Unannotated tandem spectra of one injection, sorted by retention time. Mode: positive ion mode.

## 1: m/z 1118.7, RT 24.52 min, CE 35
489.2;8
744.5;20
989.6;39
1074.0;9
1088.8;25
1091.1;100

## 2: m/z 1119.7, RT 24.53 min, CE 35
649.4;40
759.0;38
784.6;58
895.0;33
927.3;42
936.4;37
999.2;43
1005.5;100
1038.9;38
1095.7;59

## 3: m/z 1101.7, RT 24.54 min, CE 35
339.1;8
485.2;17
486.3;7
607.3;10
647.3;30
664.7;7
665.3;100
892.3;8
1043.5;19
1083.7;26

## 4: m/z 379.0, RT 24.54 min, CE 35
310.0;33
310.9;100

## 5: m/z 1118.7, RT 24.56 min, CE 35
794.6;28
956.4;24
974.3;17
1002.6;25
1072.7;27
1073.6;29
1076.2;23
1086.5;100

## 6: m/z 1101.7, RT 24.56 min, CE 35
339.2;6
485.3;21
486.3;9
607.2;10
647.3;36
665.2;100
891.4;9
892.4;6
1043.5;18
1083.5;33

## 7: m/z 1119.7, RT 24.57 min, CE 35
619.8;12
736.4;7
748.7;7
793.4;13
925.8;17
939.5;8
1021.6;15
1050.1;21
1099.4;15
1101.6;100

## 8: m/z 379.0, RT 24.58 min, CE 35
310.0;32
311.0;100

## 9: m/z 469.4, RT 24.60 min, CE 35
284.2;25
322.0;45
325.1;33
339.0;49
408.9;40
425.2;37
451.2;100
452.2;75
453.5;25
459.9;66

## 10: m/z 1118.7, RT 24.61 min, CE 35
558.6;23
666.6;16
731.7;100
776.3;20
1060.1;26
1082.4;23
1091.1;7
1100.9;6

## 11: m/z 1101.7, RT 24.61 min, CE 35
485.3;16
486.3;8
607.3;11
647.2;28
665.3;100
891.4;6
892.4;7
970.5;7
1043.5;15
1083.6;25

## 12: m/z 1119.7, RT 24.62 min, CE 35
783.5;15
874.5;24
922.4;55
956.6;30
980.7;25
1008.6;53
1069.2;49
1085.5;36
1099.2;34
1101.5;100

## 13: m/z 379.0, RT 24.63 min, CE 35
310.0;30
311.0;100

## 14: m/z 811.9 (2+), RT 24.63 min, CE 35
666.6;19
680.2;54
681.0;40
722.8;13
736.7;100
737.6;99
788.6;30
1066.5;10
1165.5;23
1166.6;13

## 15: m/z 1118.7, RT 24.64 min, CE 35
680.3;33
794.1;30
877.7;16
938.0;25
987.6;16
1008.7;11
1068.9;100
1092.3;10

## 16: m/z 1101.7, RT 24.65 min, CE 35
485.3;17
486.2;8
607.4;9
646.8;7
647.5;24
665.3;100
891.6;9
970.4;7
1043.5;18
1083.5;28

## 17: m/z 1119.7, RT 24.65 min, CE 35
391.5;56
454.6;40
694.4;30
731.3;33
801.2;86
820.3;50
851.4;45
957.3;100
1021.1;44
1031.9;53

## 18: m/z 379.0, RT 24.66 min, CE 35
310.1;38
311.0;100

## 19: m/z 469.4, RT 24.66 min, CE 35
177.1;24
307.7;25
340.1;28
341.4;45
365.8;39
407.8;58
424.1;37
425.1;39
450.8;100
460.4;50

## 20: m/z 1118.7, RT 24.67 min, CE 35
665.4;59
763.0;22
828.9;93
838.2;70
848.3;95
1095.9;100
1100.8;44

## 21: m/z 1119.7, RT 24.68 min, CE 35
471.4;18
504.5;67
939.0;24
1039.0;57
1041.5;49
1046.3;100
1075.8;61
1077.7;25
1091.7;43
1101.0;57

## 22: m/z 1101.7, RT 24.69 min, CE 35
339.2;6
485.3;20
486.3;8
607.3;10
647.3;30
665.3;100
891.4;6
970.5;5
1043.4;16
1083.5;30

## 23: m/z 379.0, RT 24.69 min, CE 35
310.0;30
311.0;100

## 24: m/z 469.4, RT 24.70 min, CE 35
241.9;23
336.9;28
340.1;21
401.3;50
411.6;54
424.9;35
433.2;35
450.8;100
451.4;39
452.5;26

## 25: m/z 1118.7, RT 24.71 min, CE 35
488.3;46
649.5;17
663.1;53
940.5;54
956.3;10
973.4;100

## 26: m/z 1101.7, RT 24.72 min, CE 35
339.2;6
485.2;19
486.3;7
607.3;11
647.3;29
665.2;100
891.4;6
970.3;6
1043.4;19
1083.6;36

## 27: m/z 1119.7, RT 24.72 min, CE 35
648.4;24
759.3;24
811.2;100
812.0;85
938.3;83

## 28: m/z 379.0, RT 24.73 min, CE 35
310.0;40
311.0;100

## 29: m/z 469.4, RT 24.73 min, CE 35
308.2;24
323.3;27
340.1;25
378.7;34
397.3;26
413.3;22
423.1;32
431.7;27
451.3;100
453.8;29

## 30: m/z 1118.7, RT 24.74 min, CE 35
501.2;23
608.9;20
648.4;47
681.5;22
700.4;31
725.2;20
910.4;31
962.9;75
1087.0;100
1101.0;69

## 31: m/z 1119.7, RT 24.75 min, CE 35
609.3;70
616.3;25
751.6;25
794.7;38
809.1;31
810.3;37
859.4;32
954.2;100
1074.3;42
1101.1;63

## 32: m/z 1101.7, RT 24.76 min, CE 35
391.3;4
485.3;17
486.4;7
607.3;6
647.3;26
665.3;100
891.3;7
892.4;7
1043.5;21
1083.6;32

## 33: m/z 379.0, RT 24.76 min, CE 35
310.1;40
311.0;100

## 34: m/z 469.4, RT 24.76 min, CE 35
297.6;32
306.8;29
351.2;27
360.7;39
441.2;31
451.2;100
452.5;84
453.1;30
454.2;38
460.4;98

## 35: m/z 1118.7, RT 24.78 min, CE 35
340.4;24
467.3;45
531.4;52
776.2;100
956.1;22
976.7;66
1082.3;54
1086.6;68
1100.0;49

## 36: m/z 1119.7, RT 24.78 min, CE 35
535.3;8
779.3;11
887.2;10
1048.5;7
1053.4;4
1076.9;100
1101.0;28
1102.6;7

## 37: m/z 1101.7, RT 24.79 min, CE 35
339.2;6
485.3;20
607.3;11
647.3;31
665.4;100
891.3;7
892.4;9
970.4;6
1043.4;20
1083.5;29

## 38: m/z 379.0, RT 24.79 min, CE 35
309.9;32
311.0;100

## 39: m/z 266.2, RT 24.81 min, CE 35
166.1;15
167.2;10
174.1;10
202.0;53
225.0;4
238.0;100
248.2;10
249.2;13
250.1;7
251.0;31

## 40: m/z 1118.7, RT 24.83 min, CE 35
682.0;31
1037.6;100
1054.0;22
1054.8;52
1100.2;60

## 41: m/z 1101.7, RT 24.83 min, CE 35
485.3;19
486.2;5
504.2;6
607.4;8
647.4;32
665.3;100
891.5;6
892.4;6
1043.4;15
1083.6;29

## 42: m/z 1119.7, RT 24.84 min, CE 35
722.4;100

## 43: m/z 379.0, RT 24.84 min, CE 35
310.0;30
311.0;100

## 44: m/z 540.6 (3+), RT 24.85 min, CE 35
322.2;79
364.1;51
378.3;58
489.5;97
496.9;45
506.3;70
522.3;55
523.3;65
533.5;100
626.4;91

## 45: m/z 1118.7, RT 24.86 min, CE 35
681.9;38
876.9;11
956.5;100
1054.1;29
1100.9;51

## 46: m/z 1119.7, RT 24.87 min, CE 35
654.6;8
728.8;8
733.5;11
770.3;34
850.6;79
957.5;21
958.3;100
1083.7;24
1101.7;9
1102.7;43

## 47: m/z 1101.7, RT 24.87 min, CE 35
339.2;6
485.2;19
486.2;8
607.3;12
647.3;27
665.2;100
891.4;9
970.5;6
1043.4;15
1083.5;28

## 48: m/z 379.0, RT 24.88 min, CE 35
310.1;35
311.0;100

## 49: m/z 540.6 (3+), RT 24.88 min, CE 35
257.5;36
314.0;10
351.3;21
393.5;24
440.2;18
447.9;13
491.3;31
564.4;36
722.4;12
736.3;100

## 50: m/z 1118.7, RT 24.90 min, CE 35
372.1;21
415.5;47
499.2;24
575.4;26
839.1;100
963.3;76
1062.6;50
1100.5;38

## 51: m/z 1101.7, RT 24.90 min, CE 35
339.2;5
485.3;20
486.2;9
607.4;9
647.3;25
665.2;100
891.4;9
970.5;5
1043.4;19
1083.5;32

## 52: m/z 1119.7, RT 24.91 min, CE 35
692.5;23
729.4;28
821.9;79
895.4;100
1075.4;49
1087.1;71

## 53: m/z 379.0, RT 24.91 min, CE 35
310.1;41
311.0;100

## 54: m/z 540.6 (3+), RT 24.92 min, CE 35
286.3;37
309.8;54
386.6;25
425.9;26
477.4;46
481.5;36
521.9;45
523.0;100
736.2;40
1065.4;29

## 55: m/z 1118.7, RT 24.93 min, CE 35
734.3;11
816.2;36
822.4;100
894.3;51
938.0;21
955.6;40
1063.2;52
1074.2;22
1100.9;35

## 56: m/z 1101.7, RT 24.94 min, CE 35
339.3;6
485.3;20
486.3;7
607.3;10
647.3;28
665.3;100
891.4;6
892.5;8
1043.4;20
1083.6;31

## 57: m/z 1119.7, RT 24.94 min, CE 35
654.3;38
719.4;54
823.4;42
878.3;35
888.0;44
890.4;27
895.2;59
952.7;55
1055.4;83
1101.6;100

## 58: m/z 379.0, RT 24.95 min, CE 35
310.0;34
311.0;100

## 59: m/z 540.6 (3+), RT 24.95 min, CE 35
259.4;55
291.2;67
378.0;55
439.8;32
466.7;62
478.5;32
503.1;32
506.6;100
509.3;94
522.3;38

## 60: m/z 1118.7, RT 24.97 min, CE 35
406.2;27
666.1;57
668.5;39
797.6;31
821.6;88
894.2;100
1100.3;18

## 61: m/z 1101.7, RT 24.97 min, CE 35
485.3;19
486.3;8
607.3;7
647.3;20
665.3;100
891.4;7
892.4;6
970.5;7
1043.4;21
1083.6;25

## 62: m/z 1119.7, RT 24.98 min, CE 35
583.1;18
685.2;35
895.4;21
922.1;90
1000.6;16
1073.3;51
1076.4;100
1092.6;39

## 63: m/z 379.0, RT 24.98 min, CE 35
310.0;36
311.0;100

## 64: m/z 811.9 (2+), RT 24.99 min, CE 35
666.6;12
680.3;46
681.0;20
722.9;14
736.8;100
737.5;46
788.6;25
802.2;9
1164.5;9
1165.5;17

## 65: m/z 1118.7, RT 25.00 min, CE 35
489.4;47
590.5;94
821.1;79
823.0;97
894.4;100
907.9;17
962.9;26
1034.4;48
1100.3;41
1101.5;57

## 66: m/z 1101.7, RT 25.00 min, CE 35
339.2;6
485.3;16
486.3;7
607.4;10
647.4;26
665.2;100
891.4;7
892.4;8
1043.4;16
1083.5;25

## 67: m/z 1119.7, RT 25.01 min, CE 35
781.1;21
822.0;57
823.1;100
857.1;57
863.6;37
880.9;27
895.3;23
896.1;29
1070.4;87
1076.6;18

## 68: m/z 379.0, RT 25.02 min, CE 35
310.0;31
311.0;100

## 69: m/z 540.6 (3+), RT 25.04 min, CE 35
317.8;28
327.2;37
344.5;23
379.6;53
420.5;21
423.2;55
459.8;19
523.2;24
525.0;18
736.4;100

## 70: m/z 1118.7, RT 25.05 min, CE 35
391.6;24
753.1;29
821.8;61
870.5;100
960.5;21
1068.4;49

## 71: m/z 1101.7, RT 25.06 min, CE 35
485.3;15
486.2;7
607.2;7
647.3;28
665.3;100
891.4;9
892.4;7
970.6;7
1043.4;22
1083.7;24

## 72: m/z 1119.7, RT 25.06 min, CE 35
615.7;51
870.8;100
909.6;46
971.0;13
1039.5;29
1085.3;28
1089.6;18

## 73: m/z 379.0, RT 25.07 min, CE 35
310.1;35
311.0;100

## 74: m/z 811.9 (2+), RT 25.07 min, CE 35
666.3;11
680.2;51
681.0;26
723.1;18
736.8;100
737.5;56
788.6;30
793.7;11
1165.6;18
1166.6;10

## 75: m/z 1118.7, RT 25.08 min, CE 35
840.4;56
924.4;100
990.6;94
1042.5;96
1082.7;40
1100.3;36

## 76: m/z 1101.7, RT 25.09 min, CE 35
485.3;18
486.2;8
607.3;10
647.2;31
665.2;100
891.4;6
892.5;7
970.3;6
1043.5;17
1083.5;33

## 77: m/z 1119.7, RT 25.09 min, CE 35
774.5;56
1010.0;50
1063.4;100

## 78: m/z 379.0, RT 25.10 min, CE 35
310.0;33
311.0;100

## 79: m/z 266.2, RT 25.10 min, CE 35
166.1;12
167.2;7
174.1;5
202.0;59
223.1;5
238.0;100
248.4;14
249.1;91
250.0;8
251.0;31

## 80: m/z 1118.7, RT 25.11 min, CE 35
341.2;62
654.6;24
664.2;100
763.1;65
886.3;53
1039.1;61
1054.0;27

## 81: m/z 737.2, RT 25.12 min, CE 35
207.1;12
351.0;14
369.0;100

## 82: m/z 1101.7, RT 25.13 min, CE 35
339.1;5
485.2;17
486.2;6
504.2;4
607.2;11
647.2;24
665.2;100
891.4;9
1043.4;15
1083.6;27

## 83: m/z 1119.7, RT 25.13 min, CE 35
796.5;63
980.6;79
990.4;76
1056.5;87
1058.0;100
1061.6;56
1074.4;70

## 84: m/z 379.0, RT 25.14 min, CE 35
310.0;33
310.9;100

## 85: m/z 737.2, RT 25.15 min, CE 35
207.1;13
351.2;15
368.5;6
369.1;100

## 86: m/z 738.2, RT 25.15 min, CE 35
207.0;12
208.1;12
351.0;9
351.9;6
369.1;100
370.1;94
575.3;5
674.3;3
681.2;7
720.0;3

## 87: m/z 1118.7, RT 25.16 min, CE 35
577.3;37
649.1;100
682.0;26

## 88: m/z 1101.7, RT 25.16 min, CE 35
339.2;7
485.3;19
486.2;8
607.4;9
647.2;34
665.3;100
891.4;6
970.5;8
1043.5;18
1083.6;30

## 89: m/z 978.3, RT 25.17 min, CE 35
457.3;29
650.4;26
727.3;27
736.9;98
769.5;65
838.2;92
879.6;56
933.8;82
950.3;51
960.6;100

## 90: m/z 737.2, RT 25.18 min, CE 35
207.2;14
351.1;13
369.0;100

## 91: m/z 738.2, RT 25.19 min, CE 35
207.1;12
208.0;10
351.0;8
352.2;10
369.0;100
370.1;63
566.5;3
575.9;3

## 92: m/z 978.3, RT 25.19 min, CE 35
327.3;40
591.3;62
632.9;42
659.2;55
671.4;36
687.7;43
736.7;100
785.5;70
815.6;43
942.2;38

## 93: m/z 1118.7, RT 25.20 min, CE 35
688.0;80
845.6;100
1056.2;77
1100.3;71
1101.0;66

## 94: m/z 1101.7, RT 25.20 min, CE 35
339.2;5
485.3;17
486.3;7
607.4;10
647.2;30
665.2;100
891.4;6
892.3;9
1043.5;18
1083.5;31

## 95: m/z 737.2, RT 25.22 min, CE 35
207.2;13
351.1;11
369.0;100

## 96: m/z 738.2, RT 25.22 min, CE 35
207.0;8
208.2;9
247.2;4
351.0;6
352.1;6
369.1;100
370.1;69
438.8;3

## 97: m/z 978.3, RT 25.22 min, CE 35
692.6;68
710.0;39
736.7;75
789.6;36
821.4;49
822.6;39
829.4;100
845.5;30
878.7;39
959.6;66

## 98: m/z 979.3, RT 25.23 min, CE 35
637.3;23
779.3;14
793.5;12
803.0;21
817.3;68
822.6;25
943.0;20
950.8;22
961.3;14
968.0;100

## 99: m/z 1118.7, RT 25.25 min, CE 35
469.0;20
666.2;14
931.0;35
1073.2;12
1082.4;10
1087.1;100

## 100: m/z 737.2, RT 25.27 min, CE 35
207.1;12
351.1;13
369.1;100

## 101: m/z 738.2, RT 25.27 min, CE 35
207.2;13
208.2;14
351.0;14
352.1;10
369.0;82
370.0;100

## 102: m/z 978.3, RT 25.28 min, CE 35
567.5;24
736.7;42
797.3;24
798.3;100
815.4;45
849.0;57
930.2;40
947.0;56
959.2;34
960.6;31

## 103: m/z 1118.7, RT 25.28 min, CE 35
610.4;29
876.5;100
915.7;70
1101.4;26

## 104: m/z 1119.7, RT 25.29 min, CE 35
673.2;37
902.6;24
920.8;35
1091.8;34
1092.7;100

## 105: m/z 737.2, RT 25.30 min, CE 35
207.2;13
351.1;12
369.1;100

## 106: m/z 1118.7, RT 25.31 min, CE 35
368.1;25
437.2;100
697.8;49
792.0;32
956.0;18
1054.6;50
1060.5;31
1074.1;41
1092.0;20

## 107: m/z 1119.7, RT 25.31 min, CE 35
574.2;68
651.6;42
750.2;55
762.3;69
1076.9;74
1079.1;100

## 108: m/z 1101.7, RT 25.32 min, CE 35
485.3;17
486.3;8
607.4;7
647.3;30
665.2;100
891.4;9
970.5;8
988.4;6
1043.3;17
1083.6;31

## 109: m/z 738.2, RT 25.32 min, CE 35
207.1;11
208.1;17
351.2;17
352.2;21
369.0;86
370.1;100
515.3;4
576.0;4
681.2;12
720.4;3

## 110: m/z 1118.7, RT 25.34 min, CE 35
872.1;67
892.6;92
988.6;46
989.6;76
990.3;100

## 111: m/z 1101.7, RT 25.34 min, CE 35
485.2;16
486.2;9
504.2;5
607.3;10
647.3;25
665.3;100
891.4;7
892.3;7
1043.5;17
1083.6;27

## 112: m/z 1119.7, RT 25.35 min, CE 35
388.0;34
636.7;100
642.0;41
936.4;45
963.0;32

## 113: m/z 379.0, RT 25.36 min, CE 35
310.0;33
311.0;100

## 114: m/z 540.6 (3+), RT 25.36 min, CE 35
314.1;33
372.0;41
442.4;100
455.0;77
495.3;36
496.3;64
512.3;72
522.1;49
523.2;67
663.3;82

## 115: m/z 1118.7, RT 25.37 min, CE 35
890.3;11
956.2;22
963.1;13
1014.5;23
1079.1;100

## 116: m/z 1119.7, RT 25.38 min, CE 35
491.4;100
575.2;34
666.6;16
707.7;11

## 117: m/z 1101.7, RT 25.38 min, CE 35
485.2;14
486.3;6
607.4;7
647.3;24
665.2;100
891.3;5
892.2;5
970.5;6
1043.4;21
1083.5;27

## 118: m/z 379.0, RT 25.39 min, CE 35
310.0;30
311.0;100
